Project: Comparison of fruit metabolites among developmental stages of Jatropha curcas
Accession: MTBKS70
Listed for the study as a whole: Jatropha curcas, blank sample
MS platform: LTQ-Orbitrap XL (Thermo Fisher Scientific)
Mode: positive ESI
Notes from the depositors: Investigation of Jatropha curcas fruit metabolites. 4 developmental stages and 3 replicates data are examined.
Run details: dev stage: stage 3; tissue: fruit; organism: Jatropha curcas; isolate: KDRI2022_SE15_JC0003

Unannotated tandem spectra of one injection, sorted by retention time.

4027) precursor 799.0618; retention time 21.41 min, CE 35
235.0360 / 3
245.0717 / 4
247.0869 / 3
273.0515 / 6
275.1511 / 5
301.0729 / 3
319.0175 / 9
336.9897 / 100
338.0525 / 14
339.1238 / 4
444.9726 / 4
463.0632 / 6
780.9783 / 10
781.9772 / 3

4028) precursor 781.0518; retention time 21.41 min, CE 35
235.0649 / 4
245.1548 / 6
247.1052 / 4
263.0474 / 2
273.0428 / 7
275.0089 / 4
291.0843 / 3
301.0772 / 6
318.9898 / 26
337.0184 / 100
427.2068 / 2
445.1096 / 15
463.0034 / 3
762.9131 / 3

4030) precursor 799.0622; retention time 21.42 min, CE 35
235.0639 / 3
245.0358 / 4
247.1700 / 3
273.0683 / 6
275.1570 / 5
290.9692 / 2
301.0594 / 3
318.9860 / 10
337.0350 / 100
338.0734 / 10
445.0320 / 3
463.0790 / 7
762.8408 / 3
780.9686 / 10
782.0140 / 3

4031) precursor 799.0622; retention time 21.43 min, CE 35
235.0815 / 3
245.0073 / 4
247.0749 / 2
273.0163 / 6
275.0415 / 4
300.9666 / 3
319.0401 / 10
337.0151 / 100
338.0564 / 13
445.0632 / 3
463.0707 / 5
762.8782 / 3
780.9380 / 10
782.0305 / 3

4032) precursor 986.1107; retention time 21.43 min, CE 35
337.0496 / 3
781.0190 / 5
798.9253 / 100
799.9326 / 2

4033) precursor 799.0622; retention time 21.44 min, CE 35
235.0929 / 3
245.0660 / 3
247.1841 / 2
273.0334 / 6
275.0495 / 5
290.9586 / 2
301.0232 / 3
319.0682 / 10
336.9870 / 100
337.9987 / 16
339.0737 / 3
444.9938 / 3
463.0906 / 6
780.9221 / 9
782.0728 / 4

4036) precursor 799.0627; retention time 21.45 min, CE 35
235.0244 / 3
245.0370 / 3
247.0680 / 2
273.1053 / 5
275.1299 / 5
301.0348 / 4
318.9898 / 10
337.0391 / 100
338.1453 / 10
445.0070 / 3
463.0944 / 5
780.9029 / 11
782.0518 / 3

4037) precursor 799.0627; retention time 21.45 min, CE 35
235.0806 / 3
245.0584 / 4
247.1508 / 2
263.0974 / 2
272.9909 / 6
275.0922 / 5
301.0145 / 3
318.9839 / 9
336.9963 / 100
338.0132 / 14
445.0353 / 4
463.0906 / 6
780.9319 / 11
781.9865 / 3

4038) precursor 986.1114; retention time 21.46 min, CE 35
337.1020 / 2
780.9221 / 5
798.9617 / 100

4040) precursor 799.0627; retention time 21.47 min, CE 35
235.0516 / 4
236.1349 / 3
245.0023 / 4
246.1591 / 3
247.0906 / 3
263.1431 / 2
273.0794 / 8
274.0940 / 4
275.0805 / 12
276.0698 / 4
277.0792 / 3
300.9999 / 4
302.0874 / 2
303.1368 / 3
319.0093 / 11
320.0048 / 7
321.0958 / 9
337.0613 / 100
338.0328 / 72
339.0880 / 63
444.9988 / 3
446.0458 / 2
447.0335 / 4
463.1349 / 4
464.1089 / 5
465.1658 / 8
747.0341 / 3
765.0016 / 5
782.9499 / 33

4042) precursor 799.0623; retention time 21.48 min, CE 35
235.0183 / 2
245.0485 / 4
247.0872 / 2
263.0863 / 2
273.0628 / 6
275.0424 / 5
301.1021 / 4
319.0256 / 9
337.0309 / 100
338.0010 / 12
445.0570 / 3
463.1159 / 7
762.8841 / 2
780.9165 / 10
781.9810 / 3

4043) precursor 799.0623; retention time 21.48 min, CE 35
235.1329 / 3
245.0921 / 3
247.1190 / 2
273.0378 / 6
275.0088 / 5
290.9578 / 2
301.0365 / 3
319.0447 / 11
336.9986 / 100
338.0253 / 13
338.9988 / 3
445.0043 / 3
463.0493 / 5
762.8792 / 2
780.9131 / 11
781.9975 / 4

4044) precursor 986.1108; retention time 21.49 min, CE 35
337.0388 / 2
781.1176 / 4
798.9718 / 100

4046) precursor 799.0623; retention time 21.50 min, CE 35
235.0161 / 4
245.0813 / 5
247.0760 / 4
263.2548 / 2
272.9800 / 8
274.0259 / 4
275.0643 / 10
276.1320 / 5
277.1479 / 2
301.0201 / 2
302.0991 / 3
303.0852 / 2
319.0478 / 13
320.0773 / 9
321.1097 / 7
337.0701 / 100
338.0375 / 63
339.0381 / 59
445.0078 / 2
446.0840 / 3
447.1452 / 3
463.0530 / 5
464.1686 / 5
465.2116 / 6
746.9387 / 2
764.9459 / 8
782.9936 / 33

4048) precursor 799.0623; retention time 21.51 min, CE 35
235.0626 / 3
245.0423 / 4
272.9994 / 6
275.0956 / 4
301.1205 / 4
319.1226 / 11
337.0016 / 100
338.0321 / 11
444.9518 / 4
463.0815 / 6
780.9537 / 11
782.0400 / 4

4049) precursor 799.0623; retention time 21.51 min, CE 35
235.0973 / 2
245.0381 / 3
273.0578 / 5
274.9813 / 5
300.9970 / 3
319.0112 / 10
336.9888 / 100
338.1337 / 14
339.1412 / 2
445.0009 / 4
463.0607 / 5
763.0803 / 2
780.8946 / 11
781.9708 / 2

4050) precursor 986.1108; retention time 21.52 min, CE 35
337.1697 / 2
781.0190 / 5
798.9656 / 100

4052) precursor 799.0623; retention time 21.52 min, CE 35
234.9836 / 4
245.0349 / 4
246.1650 / 3
247.1729 / 5
262.9741 / 3
273.0366 / 7
273.9953 / 4
275.0110 / 10
276.0870 / 4
277.1100 / 3
291.1177 / 2
301.0339 / 5
302.1313 / 4
303.1465 / 3
319.0190 / 14
320.0659 / 9
321.0975 / 8
337.0014 / 100
338.0456 / 68
339.1336 / 60
445.0576 / 4
446.0450 / 2
447.0822 / 3
462.9868 / 5
464.1521 / 6
465.1652 / 7
621.0712 / 2
765.0803 / 8
782.9304 / 34

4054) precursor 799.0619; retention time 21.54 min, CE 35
235.1073 / 3
245.0255 / 3
247.1655 / 2
273.0568 / 6
275.0492 / 5
301.1254 / 3
319.0287 / 11
337.0408 / 100
338.0698 / 12
444.9448 / 4
463.0224 / 6
762.9521 / 2
780.9241 / 12
781.9653 / 3

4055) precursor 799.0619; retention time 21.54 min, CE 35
234.9673 / 3
245.0374 / 4
273.0275 / 5
275.1385 / 4
301.1095 / 4
319.0138 / 9
337.0679 / 100
338.0487 / 14
339.0348 / 2
445.0496 / 4
463.0605 / 6
762.8109 / 2
780.9985 / 10
781.9634 / 5

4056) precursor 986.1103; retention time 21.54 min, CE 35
337.1469 / 2
780.9215 / 5
798.9193 / 100

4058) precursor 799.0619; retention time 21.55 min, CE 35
235.0754 / 4
245.0857 / 5
246.1588 / 2
247.0768 / 5
262.9958 / 3
272.9907 / 5
274.0524 / 4
275.1439 / 10
276.2384 / 3
277.0405 / 3
301.0075 / 4
302.0429 / 3
303.1517 / 2
319.0307 / 12
320.0756 / 8
321.1171 / 6
337.0703 / 100
338.0721 / 58
339.0108 / 57
445.0221 / 4
446.0992 / 3
447.1705 / 4
463.0027 / 5
464.0496 / 4
465.0433 / 6
746.9459 / 2
764.8359 / 5
782.9208 / 31

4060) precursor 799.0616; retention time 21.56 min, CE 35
235.0828 / 3
245.0134 / 4
263.0710 / 2
273.0042 / 6
275.0339 / 5
301.0191 / 4
319.0076 / 11
337.0020 / 100
338.0310 / 11
445.1226 / 3
463.1657 / 6
780.9305 / 9
781.9703 / 3

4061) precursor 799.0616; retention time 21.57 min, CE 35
235.1026 / 4
245.0392 / 3
246.9665 / 2
273.0022 / 6
275.0914 / 5
301.0161 / 3
319.0365 / 11
337.0768 / 100
338.0241 / 14
339.1162 / 2
445.0841 / 4
463.0150 / 7
762.9496 / 2
780.9609 / 10
782.0308 / 4

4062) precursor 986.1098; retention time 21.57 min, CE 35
337.0947 / 2
781.1266 / 4
798.9574 / 100

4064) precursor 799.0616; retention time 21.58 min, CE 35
235.0811 / 4
245.1258 / 4
246.0758 / 2
247.0595 / 4
263.1346 / 3
273.0584 / 8
274.1129 / 4
275.0577 / 9
276.0640 / 4
277.0999 / 3
301.0483 / 5
302.1599 / 3
319.0849 / 11
320.0466 / 8
321.0902 / 8
337.0329 / 100
338.0558 / 60
339.0204 / 60
444.9799 / 3
446.1048 / 3
447.0232 / 3
463.0523 / 5
464.1072 / 4
465.1786 / 7
621.1642 / 3
764.9227 / 6
782.9645 / 33

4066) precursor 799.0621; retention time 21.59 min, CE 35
235.0383 / 3
245.0153 / 4
273.0555 / 5
275.1381 / 4
301.0961 / 3
318.9955 / 11
337.0419 / 100
338.1326 / 11
444.9993 / 4
462.9930 / 6
780.9591 / 12
782.0479 / 4

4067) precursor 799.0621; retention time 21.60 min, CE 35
235.0557 / 3
245.0327 / 4
273.0607 / 5
275.0187 / 5
301.0141 / 3
319.0874 / 10
337.0336 / 100
338.0462 / 15
339.0881 / 3
445.0634 / 4
463.0670 / 6
762.9505 / 2
781.0205 / 11
782.1052 / 4

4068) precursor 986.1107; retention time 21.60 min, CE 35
337.0639 / 2
780.9578 / 4
798.9698 / 100

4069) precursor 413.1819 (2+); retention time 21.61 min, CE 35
182.0776 / 3
249.0477 / 5
286.1851 / 2
322.7996 / 2
376.4566 / 2
381.2489 / 5
381.9142 / 3
390.4053 / 100
391.2619 / 7
396.0741 / 10
397.2377 / 2
399.1938 / 24
399.8985 / 13
404.3562 / 45
405.2977 / 2
499.3919 / 2
644.2378 / 4
678.2276 / 4
738.1827 / 16
739.1972 / 6

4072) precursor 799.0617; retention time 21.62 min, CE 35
235.0817 / 3
245.0948 / 3
247.1780 / 2
273.0811 / 7
275.0527 / 5
300.9856 / 3
318.9803 / 10
337.0378 / 100
338.0647 / 12
445.0303 / 4
463.0447 / 7
780.9347 / 11
782.0107 / 4

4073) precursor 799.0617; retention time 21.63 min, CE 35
234.9814 / 3
245.1239 / 4
247.0691 / 2
273.1375 / 6
275.0493 / 6
300.9837 / 3
319.0455 / 9
337.0622 / 100
338.0081 / 12
339.1198 / 2
445.0263 / 3
463.0914 / 6
780.9263 / 11
781.9946 / 3

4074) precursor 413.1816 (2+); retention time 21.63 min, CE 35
182.1508 / 2
249.1195 / 5
286.1988 / 2
322.8408 / 3
376.3993 / 2
381.4659 / 7
390.3961 / 100
391.2971 / 6
395.3593 / 3
396.2311 / 9
397.2392 / 2
399.3424 / 34
400.4103 / 3
404.3528 / 45
499.2371 / 2
644.2086 / 5
678.2990 / 4
738.1812 / 15
739.2248 / 6

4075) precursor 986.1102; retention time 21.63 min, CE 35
337.1054 / 2
780.9698 / 5
798.9010 / 100

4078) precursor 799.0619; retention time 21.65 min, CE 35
235.0439 / 2
245.0173 / 3
247.1541 / 3
273.0692 / 5
275.0490 / 4
301.0458 / 4
319.0895 / 10
337.0029 / 100
338.0561 / 11
445.0419 / 3
463.0405 / 6
780.9722 / 11
782.0446 / 3

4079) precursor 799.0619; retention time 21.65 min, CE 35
235.0601 / 2
245.0856 / 4
247.0219 / 2
273.0727 / 5
275.0742 / 5
300.9498 / 5
319.0151 / 10
337.0450 / 100
338.0284 / 14
445.0811 / 4
463.0645 / 5
780.9337 / 10
782.0662 / 3

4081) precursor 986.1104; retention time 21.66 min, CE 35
337.1337 / 2
780.9865 / 4
798.9427 / 100

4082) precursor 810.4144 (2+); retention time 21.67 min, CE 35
308.2400 / 3
421.1823 / 2
439.2482 / 4
456.2274 / 5
538.1970 / 2
555.2613 / 3
625.9128 / 2
666.0475 / 21
666.9588 / 5
671.1935 / 3
679.7838 / 56
680.4566 / 49
722.6167 / 24
723.4728 / 4
727.7250 / 6
728.4775 / 2
736.3905 / 100
737.0234 / 90
780.1769 / 4
787.8249 / 13
788.5934 / 16
792.7864 / 3
793.6002 / 9
801.9622 / 71
994.4471 / 11
995.4753 / 4
1065.4065 / 12
1066.4971 / 5
1136.4066 / 3
1164.4709 / 36
1165.5151 / 19
1166.4456 / 3
1221.4985 / 18
1222.4734 / 9
1358.5463 / 3

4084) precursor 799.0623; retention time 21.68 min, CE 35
234.9730 / 3
245.0474 / 4
263.0838 / 2
273.1042 / 6
275.0451 / 5
291.0496 / 2
301.0186 / 2
318.9906 / 11
337.0614 / 100
338.1281 / 12
445.0657 / 5
463.0416 / 6
762.8928 / 2
780.9109 / 11
781.8915 / 3

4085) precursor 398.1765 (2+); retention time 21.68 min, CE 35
182.1240 / 3
219.0188 / 3
343.2588 / 3
346.8946 / 8
369.6706 / 38
370.3417 / 19
375.2023 / 100
375.8250 / 49
378.2110 / 5
384.3560 / 23
389.3350 / 6
614.2469 / 9
615.3150 / 3
738.2282 / 2
